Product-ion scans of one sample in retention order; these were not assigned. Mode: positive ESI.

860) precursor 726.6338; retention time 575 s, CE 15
136.0734/44, 174.0531/65, 184.8929/41, 192.1032/43, 194.1317/44, 198.0397/63,
272.2610/47, 314.0385/41, 348.7339/41, 392.1925/42, 400.6885/41, 455.7641/41,
495.2453/56, 550.6446/49, 574.7584/70, 583.2996/56, 604.9293/56, 606.2599/51,
616.8917/47, 618.4001/53, 626.4942/56, 639.8069/53, 659.3544/62, 664.6880/57,
673.4229/57, 686.7862/65, 712.0344/100, 719.8499/63

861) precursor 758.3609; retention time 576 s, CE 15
133.0615/44, 158.9623/34, 222.1237/35, 267.1438/43, 283.0571/40, 324.2190/33,
338.2272/34, 355.2812/51, 362.1878/37, 417.6909/31, 420.2260/38, 440.8595/31,
458.9758/38, 463.7898/47, 530.3041/32, 551.1867/45, 560.3442/31, 575.3093/74,
579.3647/33, 639.3192/61, 646.2578/43, 681.2877/53, 694.6510/70, 696.0630/40,
699.6901/41, 701.2919/40, 708.5656/100, 752.8925/46

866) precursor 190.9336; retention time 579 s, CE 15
112.9559/57, 128.9511/57, 132.9044/47, 135.0437/63, 136.9737/57, 137.9874/80,
141.9633/57, 148.9008/53, 152.9874/50, 159.1744/59, 177.1204/100

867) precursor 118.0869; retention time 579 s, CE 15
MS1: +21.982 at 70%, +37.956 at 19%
118.0850/100

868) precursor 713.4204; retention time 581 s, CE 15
187.0854/56, 216.1196/31, 247.1520/30, 283.1439/30, 348.1528/52, 428.9070/58,
449.3946/100, 499.0901/34, 510.8553/31, 516.7947/35, 527.2582/62, 547.2264/39,
548.2856/59, 550.6608/48, 554.0862/34, 580.2681/47, 603.3352/35, 633.0793/32,
641.1032/37, 645.2914/39, 647.2973/73, 647.8654/42, 661.2912/37, 663.3653/46,
672.6758/33, 687.0195/41, 693.7747/42, 713.4290/39

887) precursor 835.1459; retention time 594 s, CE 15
110.0716/100, 129.1037/96, 130.0486/52, 186.1246/23, 249.1018/21, 608.3118/20,
656.0840/21, 668.8481/20, 731.1205/25, 746.7319/22, 756.1413/27, 756.3872/24,
766.8741/26, 774.8598/25, 780.9098/28, 799.6541/23, 802.1430/21, 804.3706/29,
821.1373/29, 823.1790/30, 826.8299/21, 827.6033/54, 829.4977/21, 830.0756/22,
830.4041/41, 832.3948/25, 833.3376/34, 833.6130/37

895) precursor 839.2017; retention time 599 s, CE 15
103.8481/45, 110.0714/91, 129.1023/100, 130.0503/55, 426.2115/40, 700.3487/45,
739.9575/41, 756.3692/39, 776.2321/60, 792.2745/37, 800.1400/39, 807.4483/49,
812.4727/38, 820.0201/49, 820.8129/47, 822.0745/53, 826.0090/41, 826.4985/68,
829.0582/54, 829.3970/91, 831.3440/38, 833.1864/36, 834.1600/49, 834.8946/39,
835.2409/39, 836.2576/44, 837.1057/37, 839.2094/39

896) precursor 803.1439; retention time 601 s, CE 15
110.0720/100, 117.0652/39, 129.1038/45, 130.0506/55, 186.1240/33, 235.1194/47,
258.1102/33, 265.0310/37, 516.2729/42, 674.8343/42, 690.3325/34, 719.0123/34,
723.1746/31, 727.8783/42, 744.2952/43, 762.3175/39, 763.3816/33, 769.3234/32,
780.2939/37, 784.6722/35, 786.2409/35, 788.9218/39, 789.1806/44, 789.8297/43,
790.6517/60, 797.3600/36, 798.1091/51, 801.1312/34

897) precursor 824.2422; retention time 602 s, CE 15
110.0704/58, 120.0812/31, 127.0865/26, 129.1022/62, 130.0493/20, 136.0632/19,
169.1351/21, 428.0372/26, 581.8511/27, 643.9899/20, 674.5201/22, 683.6212/21,
731.2021/31, 732.0778/22, 737.5555/20, 748.3648/47, 756.3597/19, 778.0067/22,
786.2331/24, 790.9464/59, 797.6050/20, 806.0920/33, 808.4826/21, 816.2575/20,
816.3033/100, 820.6483/40, 821.4246/22, 822.2673/27

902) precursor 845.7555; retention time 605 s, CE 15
110.0721/76, 120.0814/48, 129.1030/76, 130.0510/35, 143.1189/38, 186.1240/33,
222.1232/35, 661.7227/43, 672.1041/37, 683.3363/33, 688.3702/55, 693.1790/34,
695.8391/52, 737.0507/47, 793.4407/37, 802.7969/39, 803.3044/57, 803.3207/36,
803.6799/45, 817.3213/48, 829.0490/33, 835.7640/51, 837.0064/41, 843.2189/51,
843.5858/36, 843.9376/50, 843.9750/58, 845.7565/100

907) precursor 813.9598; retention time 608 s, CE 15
110.0720/54, 115.9420/35, 116.0011/22, 129.1021/100, 130.0527/39, 146.0209/30,
172.0165/25, 528.2806/28, 644.3422/38, 686.1675/28, 686.3705/35, 686.9589/29,
687.1761/22, 744.7819/24, 750.4139/24, 756.1338/34, 768.9333/49, 772.6531/35,
772.8524/23, 780.0062/22, 780.1412/40, 785.3533/32, 790.5115/24, 794.1038/24,
800.6909/36, 805.6906/24, 808.8370/35, 810.5067/42

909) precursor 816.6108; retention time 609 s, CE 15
101.0693/49, 110.0726/83, 129.1037/50, 136.0639/48, 221.2194/42, 434.2057/45,
708.9937/50, 726.8404/57, 729.1987/40, 730.7736/45, 739.7676/66, 742.0884/66,
756.8221/42, 764.8243/74, 765.3796/48, 766.8898/44, 766.9998/48, 771.4172/82,
778.6050/50, 782.8680/83, 788.8665/42, 793.4963/46, 795.7383/53, 797.5827/43,
803.1224/80, 808.1185/79, 813.7902/100, 815.0663/62

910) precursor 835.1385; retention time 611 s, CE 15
110.0727/100, 129.1019/47, 305.1730/31, 530.2488/41, 530.9219/36, 601.9679/33,
685.9461/30, 758.3951/30, 758.9261/34, 765.1985/44, 765.3268/31, 766.8843/32,
780.1773/31, 784.8807/33, 788.1945/33, 805.6578/39, 819.3068/37, 822.6940/31,
823.6499/37, 824.4664/33, 824.6288/42, 824.9663/30, 825.3168/35, 825.5611/53,
826.6676/52, 829.2208/37, 830.0522/68, 832.1836/33

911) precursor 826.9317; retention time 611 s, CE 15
110.0730/56, 127.0874/35, 129.1014/100, 235.1168/34, 538.9501/35, 682.3191/38,
693.5280/35, 706.1887/59, 714.7528/35, 718.8623/36, 762.0516/36, 764.1446/45,
775.7298/52, 778.5934/99, 779.2625/53, 787.3513/35, 787.6713/33, 788.1647/41,
797.2739/36, 805.5890/35, 806.3615/31, 809.9250/33, 810.9188/39, 815.7878/47,
817.4038/53, 817.8874/50, 818.6735/39, 819.4980/38

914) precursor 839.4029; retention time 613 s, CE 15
110.0726/100, 129.1015/53, 147.0766/23, 235.1176/28, 679.9286/25, 685.4939/29,
729.8499/26, 786.7534/25, 799.6329/29, 805.3544/27, 806.9679/26, 807.6335/25,
816.2319/27, 816.6203/40, 818.0392/33, 818.8398/28, 824.3908/31, 825.6985/24,
825.9260/26, 827.9001/23, 829.5338/24, 832.1686/23, 833.1272/62, 833.5023/30,
835.3834/27, 835.6579/62, 836.7703/23, 837.5609/49

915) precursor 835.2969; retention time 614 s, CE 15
110.0716/89, 112.0889/36, 129.1017/73, 238.1213/32, 494.5450/33, 513.8401/41,
707.0964/36, 729.3895/39, 755.5438/35, 757.0902/55, 778.3752/55, 779.6711/52,
801.5605/35, 801.6174/45, 803.8283/37, 804.5535/40, 809.6685/37, 812.0111/31,
816.4988/64, 818.7164/47, 821.7524/32, 823.3839/55, 823.9195/100, 826.4501/30,
827.0430/56, 828.2084/39, 831.0461/34, 835.3000/51

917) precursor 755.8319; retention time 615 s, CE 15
110.0727/77, 116.0725/27, 129.1023/100, 136.0633/27, 184.0716/36, 189.0887/30,
235.1164/34, 285.1327/26, 515.2480/27, 518.7779/28, 539.7656/31, 546.0506/32,
622.6917/26, 640.1829/68, 655.9949/35, 668.1997/39, 673.9164/32, 676.3242/34,
686.3733/37, 691.3707/37, 696.4853/42, 702.6097/27, 705.6046/57, 707.0001/37,
717.1640/28, 724.7341/41, 746.0732/26, 753.6348/50

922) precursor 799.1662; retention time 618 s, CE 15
110.0715/90, 129.0662/40, 129.1022/95, 136.0752/39, 212.1021/39, 228.0997/38,
576.9819/42, 630.3423/57, 680.0806/54, 705.9696/36, 728.5161/41, 729.8482/40,
751.3521/42, 756.2200/50, 769.8369/45, 776.6797/59, 778.1910/40, 779.7037/47,
780.9227/58, 782.3989/47, 785.1094/41, 785.4991/37, 786.3638/42, 788.3815/88,
793.4216/39, 793.6970/39, 795.8145/46, 796.7388/100

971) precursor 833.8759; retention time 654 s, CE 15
101.0716/33, 110.0713/65, 120.0790/46, 120.0834/43, 129.1021/100, 136.0754/96,
656.3737/34, 721.7782/33, 728.0037/35, 730.0099/45, 739.1736/34, 741.4156/35,
752.0043/55, 779.2910/36, 786.1459/39, 789.2734/45, 789.6808/45, 789.9658/41,
797.7115/69, 800.0912/33, 815.3449/38, 819.4594/40, 820.7264/41, 824.0419/38,
824.9414/62, 825.5810/32, 827.1893/33, 830.8528/52

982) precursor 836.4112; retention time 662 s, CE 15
110.0720/69, 120.0815/100, 129.1027/83, 136.0766/73, 159.0923/39, 372.1946/36,
465.2266/46, 714.5363/35, 724.2360/39, 727.4848/33, 741.9934/43, 742.4034/36,
748.0523/35, 790.4700/39, 794.1056/35, 808.8047/57, 819.5967/36, 821.6223/33,
823.9279/34, 824.3950/37, 824.4326/33, 824.8555/47, 830.8016/49, 831.9283/37,
833.3281/49, 833.5125/58, 834.2464/40, 834.7105/35

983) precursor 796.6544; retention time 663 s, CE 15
110.0715/33, 120.0818/100, 129.1040/50, 136.0772/53, 181.0625/28, 183.1465/20,
472.2349/21, 655.8697/25, 660.7457/20, 677.3994/21, 691.8097/26, 704.3708/20,
717.3661/26, 718.3941/26, 719.8812/22, 728.5165/25, 736.7514/24, 748.5327/20,
752.6079/26, 755.0338/23, 762.9879/22, 771.7909/26, 774.3951/20, 775.2812/48,
776.2456/22, 779.0151/22, 784.0648/29, 793.3880/23

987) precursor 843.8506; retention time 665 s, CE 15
110.0718/96, 120.0808/93, 129.1010/67, 129.1057/46, 136.0748/87, 159.0916/87,
226.1554/47, 367.6505/51, 676.6260/48, 701.8021/65, 749.6507/48, 760.5706/53,
762.4172/83, 763.7870/47, 774.9211/47, 776.2905/53, 781.4144/48, 782.2881/58,
806.0859/46, 806.1975/76, 816.1815/58, 819.1525/59, 832.1827/53, 832.3459/100,
832.5498/50, 834.1507/52, 836.0753/70, 840.4156/49

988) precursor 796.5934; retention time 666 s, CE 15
110.0719/61, 129.1037/100, 136.0762/76, 187.1456/57, 207.1102/41, 327.9171/38,
542.2438/42, 676.7854/54, 689.9655/34, 690.3886/33, 699.6558/33, 714.7170/36,
723.6526/56, 728.8435/81, 736.5564/41, 737.9680/36, 745.4805/41, 748.7984/37,
751.3903/33, 751.6446/34, 754.8237/46, 763.4033/82, 771.6722/45, 779.1269/39,
783.5214/34, 790.2787/39, 793.4282/51, 794.2332/50

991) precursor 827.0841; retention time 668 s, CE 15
104.9201/44, 108.8879/44, 110.0722/47, 112.0024/51, 115.8484/67, 120.0816/89,
124.9986/44, 129.1033/49, 136.0751/45, 136.0785/89, 169.0719/52, 173.0658/48,
177.0753/70, 218.2552/43, 248.2783/80, 263.8421/100, 313.1294/42, 314.3058/42,
593.3713/54, 774.8603/37, 774.9512/52, 788.2572/38, 791.4585/58, 794.6613/41,
806.0042/39, 806.6448/90, 813.1943/40, 821.2927/39

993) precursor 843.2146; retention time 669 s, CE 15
110.0713/37, 115.0889/31, 120.0823/39, 129.1036/95, 136.0750/100, 159.0908/45,
226.1181/32, 515.9362/32, 602.3040/34, 656.3611/30, 680.7483/30, 754.9681/45,
759.9604/39, 766.4932/43, 785.5676/32, 797.3917/43, 799.1393/31, 799.2825/32,
801.4915/50, 808.9417/43, 813.1259/41, 814.6097/32, 816.7289/92, 826.1781/31,
833.9924/47, 837.6411/43, 839.8650/33, 841.5837/38

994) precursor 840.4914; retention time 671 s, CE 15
110.0729/64, 120.0825/65, 129.1017/33, 136.0773/71, 159.0930/45, 207.1094/38,
584.3242/60, 695.3730/33, 739.0953/85, 741.1507/43, 745.9574/33, 747.8973/57,
749.0247/38, 772.7257/46, 773.9905/43, 777.7126/38, 796.8670/42, 797.0955/100,
806.9305/83, 809.1818/40, 810.6318/40, 818.7349/62, 821.3508/49, 823.8389/49,
830.4205/40, 834.0107/56, 837.0627/39, 838.8550/47

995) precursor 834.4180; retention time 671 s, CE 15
120.0808/96, 129.1024/70, 132.0826/30, 136.0736/69, 136.0783/53, 282.1887/29,
631.1404/38, 706.5924/35, 719.3484/33, 731.9243/33, 738.2150/47, 746.0021/45,
758.0173/36, 762.2735/44, 765.3391/47, 767.6329/31, 776.8834/33, 784.3975/48,
789.3698/56, 789.8448/36, 803.7921/34, 804.5440/100, 807.5643/30, 815.5021/44,
815.9738/39, 816.2149/66, 823.1574/31, 831.5679/39

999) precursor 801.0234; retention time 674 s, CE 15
110.0728/47, 120.0805/100, 129.1024/93, 136.0773/99, 159.0919/36, 173.1305/34,
183.1520/41, 184.0739/49, 363.2008/33, 609.6231/37, 619.4670/92, 621.4849/49,
632.3604/39, 655.3024/31, 670.4814/32, 718.3413/36, 721.6019/39, 737.1707/70,
739.4412/42, 740.1389/32, 743.4630/37, 758.3955/41, 771.9799/37, 772.2647/67,
772.9407/58, 773.1266/35, 798.5366/44, 799.0382/37

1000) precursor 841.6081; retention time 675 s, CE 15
103.0568/31, 109.0771/36, 110.0714/50, 120.0808/80, 129.0992/32, 129.1027/100,
136.0758/65, 186.0926/32, 226.1535/36, 520.2996/37, 622.6190/31, 664.3373/33,
687.0641/33, 717.5618/33, 725.1774/50, 737.9006/42, 743.6054/33, 750.3470/35,
763.4180/52, 787.5106/48, 788.5387/40, 805.4999/40, 817.6473/30, 818.0588/48,
830.6183/40, 832.6235/33, 833.8630/40, 837.6003/45

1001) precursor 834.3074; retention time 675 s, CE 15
110.0724/100, 120.0806/100, 126.0555/41, 129.1015/56, 136.0758/57, 138.0568/41,
159.0918/37, 235.1169/38, 618.6171/74, 673.8035/58, 712.1573/42, 719.7656/36,
726.1415/37, 753.7719/58, 761.8538/58, 787.0414/38, 793.3051/45, 797.0522/44,
814.1816/58, 816.8192/38, 817.6279/55, 821.8226/54, 822.7747/46, 823.0499/38,
824.0000/69, 826.8094/63, 831.8164/64, 832.3214/50

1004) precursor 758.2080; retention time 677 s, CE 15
110.0727/3, 112.0880/2, 120.0805/6, 124.9990/9, 136.0770/2, 184.0738/100,
185.0770/9, 498.2336/3, 682.2961/2, 695.3322/2, 753.6292/2

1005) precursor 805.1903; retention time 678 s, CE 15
110.0705/23, 120.0831/15, 129.1008/26, 159.0913/16, 184.0734/100, 227.1095/15,
623.4968/24, 627.4678/16, 640.7147/15, 664.8417/16, 681.1415/14, 705.4062/17,
725.3600/14, 725.9998/18, 726.1768/15, 727.5762/14, 734.2402/34, 737.4008/16,
739.4954/15, 749.3634/15, 760.8094/14, 776.4020/20, 782.8994/19, 783.0911/28,
784.8943/15, 793.5650/18, 794.9487/24, 800.6112/16

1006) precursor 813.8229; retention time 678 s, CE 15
110.0717/82, 120.0820/39, 129.1033/100, 136.0771/33, 692.3742/54, 705.5524/24,
710.8528/32, 733.3698/25, 736.8539/30, 738.3530/28, 743.3676/29, 744.6774/32,
755.1908/27, 757.3340/32, 764.2784/30, 766.7352/24, 767.1298/27, 768.4586/36,
769.7783/38, 772.9573/32, 791.6680/38, 797.6386/35, 801.7610/26, 802.7947/31,
802.9805/31, 803.4175/24, 803.8737/35, 805.5712/29

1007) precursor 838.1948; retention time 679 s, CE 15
110.0714/46, 120.0784/73, 129.1038/90, 589.4540/39, 658.5337/46, 681.2018/46,
723.0817/42, 727.5130/40, 775.4931/39, 777.3724/56, 788.2315/42, 792.0598/60,
795.5536/60, 801.5710/100, 808.4155/66, 808.6884/66, 816.7067/100, 817.4238/55,
818.0471/40, 818.1321/48, 820.3114/43, 826.4273/69, 829.2945/49, 830.4717/48,
830.9391/40, 831.0815/43, 831.2687/40, 835.3475/58

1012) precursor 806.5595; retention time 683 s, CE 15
120.0800/24, 129.1044/15, 184.0738/100, 191.0861/10, 623.5008/28, 639.8549/13,
659.0833/10, 697.1517/10, 697.5649/9, 707.0032/23, 708.1270/14, 714.2680/13,
728.5499/10, 748.2720/17, 750.8179/15, 751.1665/13, 752.2278/12, 754.7928/10,
757.9123/19, 764.1533/12, 777.8640/14, 788.1614/12, 789.4072/16, 790.0889/17,
796.8554/16, 797.0637/21, 798.6201/10, 806.5624/49

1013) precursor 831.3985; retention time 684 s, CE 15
120.0789/36, 129.1026/71, 184.0758/100, 520.9543/36, 647.4948/34, 647.5061/34,
662.6530/44, 680.3623/30, 696.9180/82, 714.6672/34, 749.1090/29, 759.0272/30,
762.5410/30, 764.6487/29, 768.7682/33, 776.9175/40, 777.1011/58, 778.2830/38,
780.9227/38, 784.6552/30, 788.0336/62, 793.1199/36, 793.6489/30, 804.8759/34,
805.0999/46, 815.9811/46, 819.2698/35, 827.7764/45

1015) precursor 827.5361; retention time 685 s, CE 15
100.9862/50, 109.1458/28, 110.0715/42, 112.9655/36, 120.0819/57, 125.9933/35,
131.8791/36, 136.0770/74, 148.9409/66, 151.8845/31, 165.1122/33, 181.9135/51,
184.0736/27, 200.7601/45, 214.8506/28, 214.8652/52, 323.2952/33, 585.2699/40,
656.1382/28, 738.9868/61, 772.1490/45, 784.3220/32, 792.6906/75, 793.1942/38,
796.3488/37, 800.3992/41, 816.2823/100, 819.0931/38

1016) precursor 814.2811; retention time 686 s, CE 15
110.0716/100, 120.0812/72, 129.1023/73, 143.0794/40, 527.2487/41, 666.6953/57,
675.3561/42, 679.3347/39, 690.9284/43, 698.5341/39, 703.6204/43, 712.7012/43,
719.7761/40, 735.2393/42, 748.8783/100, 755.1426/51, 768.0812/84, 777.8172/54,
778.3378/55, 783.0673/46, 784.1901/61, 788.2408/74, 790.6719/96, 795.8247/38,
802.8595/51, 807.1053/69, 807.6645/73, 807.7500/41

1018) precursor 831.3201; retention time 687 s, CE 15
110.0713/63, 120.0807/97, 136.0795/48, 184.0714/49, 671.2134/61, 751.0706/68,
762.1365/38, 767.3690/60, 767.7100/49, 783.2715/64, 784.4598/76, 785.0721/41,
787.4507/38, 789.1946/62, 790.5496/73, 791.6731/76, 793.4158/41, 802.0262/40,
802.8002/43, 804.8828/88, 805.5961/44, 806.5827/41, 808.9242/52, 813.9523/73,
818.7253/57, 819.6595/96, 820.1326/100, 821.7991/74

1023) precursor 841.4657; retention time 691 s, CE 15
136.0790/73, 196.0641/66, 365.2755/100, 504.7122/65, 539.7095/43, 574.2897/46,
616.2675/54, 620.3973/44, 680.1093/50, 680.8371/79, 683.3604/55, 700.7270/62,
702.8938/43, 709.3764/47, 724.8491/48, 735.9966/73, 745.3157/44, 745.8377/53,
749.9797/54, 758.4370/60, 770.9148/60, 771.6779/71, 775.1659/46, 779.7300/62,
811.4066/96, 825.7195/63, 834.8130/58, 836.9994/71

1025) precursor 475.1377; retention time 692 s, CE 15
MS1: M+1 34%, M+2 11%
110.0611/3, 135.0048/4, 136.9294/7, 136.9984/7, 137.0067/4, 144.9328/3,
153.0539/4, 155.0082/3, 155.1652/3, 161.9972/7, 163.1475/3, 187.1095/3,
201.1097/4, 218.0589/4, 248.0957/3, 321.1319/6, 340.0010/3, 346.1261/3,
349.1582/5, 374.1142/5, 375.2434/4, 397.1748/3, 409.1330/4, 419.2617/4,
452.1039/6, 457.1187/3, 457.2027/3, 475.1385/100

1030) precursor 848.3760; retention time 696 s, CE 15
110.0720/12, 120.0804/21, 146.9823/21, 579.7945/9, 597.4798/39, 598.4853/27,
686.5834/16, 712.7814/10, 721.4739/17, 721.4982/10, 722.4738/23, 728.0059/12,
740.1658/11, 746.8259/16, 751.2357/19, 764.7999/14, 774.4074/10, 780.5448/100,
780.5631/26, 781.5424/20, 781.5549/43, 782.5504/14, 793.5532/28, 796.7495/9,
803.6046/14, 815.6265/36, 838.3214/11, 845.7300/12

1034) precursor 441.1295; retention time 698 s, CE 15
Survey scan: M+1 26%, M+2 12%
131.0828/16, 136.9217/10, 139.1143/13, 153.0201/13, 158.9649/10, 162.9308/11,
175.0052/13, 183.0855/12, 184.0759/14, 197.1184/13, 216.0080/11, 216.7474/47,
225.0916/10, 227.9005/11, 230.1332/30, 250.1129/10, 293.1711/15, 307.1129/22,
313.0105/12, 324.9839/16, 325.1585/13, 346.1042/17, 385.1287/13, 402.4760/11,
421.5094/14, 424.7018/10, 438.4139/10, 441.1255/100

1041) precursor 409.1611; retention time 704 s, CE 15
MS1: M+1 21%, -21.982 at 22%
109.1025/4, 118.0779/6, 129.0712/5, 136.0590/4, 138.0981/3, 155.0834/4,
161.1366/4, 167.0402/5, 171.1158/3, 184.0695/3, 226.1178/3, 228.0952/4,
244.0016/3, 281.2341/4, 284.1214/4, 289.1033/4, 297.1015/5, 307.1467/4,
320.1905/4, 323.2094/5, 341.1852/6, 344.1983/4, 347.0995/5, 359.7242/6,
400.8829/4, 404.0458/4, 409.1564/50, 409.1626/100

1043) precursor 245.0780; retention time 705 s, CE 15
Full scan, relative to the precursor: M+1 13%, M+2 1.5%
105.0689/44, 118.0636/26, 118.0732/29, 124.0881/31, 129.9074/21, 132.0907/32,
134.0925/22, 134.9965/47, 135.0815/25, 135.9627/29, 138.9649/44, 143.9714/44,
147.1151/21, 152.0618/22, 159.1167/36, 160.9044/21, 174.9723/22, 178.0769/23,
179.9675/26, 194.9582/100, 194.9634/100, 195.9621/29, 196.9528/32, 208.9731/83,
212.0555/21, 224.9506/21, 228.1381/21, 233.0555/21

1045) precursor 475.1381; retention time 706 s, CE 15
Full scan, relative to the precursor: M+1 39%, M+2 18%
100.0462/3, 107.8881/3, 113.9785/2, 136.0709/3, 169.8048/2, 171.8159/3,
177.9268/3, 194.2376/4, 212.2444/2, 222.7412/2, 264.1586/2, 270.9941/2,
299.6833/2, 307.1122/2, 307.2248/2, 336.8246/2, 349.2051/2, 349.3817/3,
376.2106/3, 394.8090/3, 395.0527/3, 396.4277/3, 410.6725/4, 414.4858/3,
420.6655/3, 451.1032/3, 463.5507/2, 475.1385/100

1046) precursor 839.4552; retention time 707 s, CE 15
110.0721/30, 120.0806/100, 120.0859/30, 157.1007/34, 184.0735/69, 191.1201/37,
201.1238/39, 217.1365/51, 233.1644/55, 261.1597/62, 301.1257/31, 385.1840/30,
397.3144/30, 413.2075/32, 494.2771/37, 503.9770/37, 572.2760/35, 582.8570/30,
655.4891/53, 680.4745/41, 694.4978/40, 715.0831/44, 749.8061/50, 766.1726/39,
782.5513/38, 798.9413/35, 825.8014/49, 830.9717/47

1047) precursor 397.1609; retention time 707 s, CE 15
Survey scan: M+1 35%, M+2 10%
101.0631/35, 110.1428/21, 118.9967/97, 121.0139/19, 125.9931/23, 133.0481/19,
137.0084/58, 138.0102/18, 138.9999/21, 157.1023/24, 179.0322/71, 179.0371/78,
180.0311/26, 180.0362/22, 181.0145/28, 195.0247/31, 195.0312/44, 197.0388/26,
197.0453/79, 223.1427/19, 225.1071/22, 255.0650/30, 319.1976/40, 324.1798/28,
338.1973/29, 379.2759/19, 381.2946/100, 397.1638/97

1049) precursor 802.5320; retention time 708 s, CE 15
125.0010/5, 128.0612/5, 146.9794/4, 146.9845/6, 184.0721/28, 185.0753/4,
217.0854/5, 313.2706/5, 478.3294/5, 570.7939/4, 597.4745/4, 598.4856/5,
619.4652/85, 620.4718/41, 621.4798/26, 621.4932/9, 622.4811/8, 623.5037/5,
730.0470/6, 743.4484/16, 743.4659/17, 744.4564/13, 745.4617/4, 745.4797/17,
746.4723/5, 747.5123/3, 749.5147/5, 802.5317/100

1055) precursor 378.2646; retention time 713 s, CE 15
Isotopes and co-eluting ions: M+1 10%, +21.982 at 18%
119.0835/52, 121.0893/45, 125.0719/50, 126.0547/85, 127.0223/49, 138.1288/49,
141.0680/46, 146.0703/67, 179.0346/47, 181.0296/78, 184.0860/58, 190.8420/43,
191.0716/44, 193.0524/67, 196.1224/98, 197.0235/60, 198.0462/41, 209.1250/69,
219.0679/64, 236.1961/52, 238.0883/46, 246.8825/53, 255.0604/100, 298.2209/49,
338.2437/46, 339.1967/49, 351.2284/43, 364.2199/58

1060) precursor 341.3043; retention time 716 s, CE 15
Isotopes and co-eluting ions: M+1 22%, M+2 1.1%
107.0870/4, 109.1000/3, 109.1048/4, 110.9743/4, 122.1038/6, 131.0500/6,
135.1196/4, 140.0992/100, 140.1474/4, 159.0482/3, 175.0766/3, 193.0160/5,
200.1216/5, 201.1274/6, 202.1238/3, 212.0791/3, 213.0356/3, 214.0819/3,
223.0576/5, 224.0273/4, 226.0156/4, 240.2325/21, 241.1174/4, 275.1240/4,
301.0218/6, 323.1028/4, 341.3011/30, 341.3087/9

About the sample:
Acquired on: Waters SYNAPT G2-S
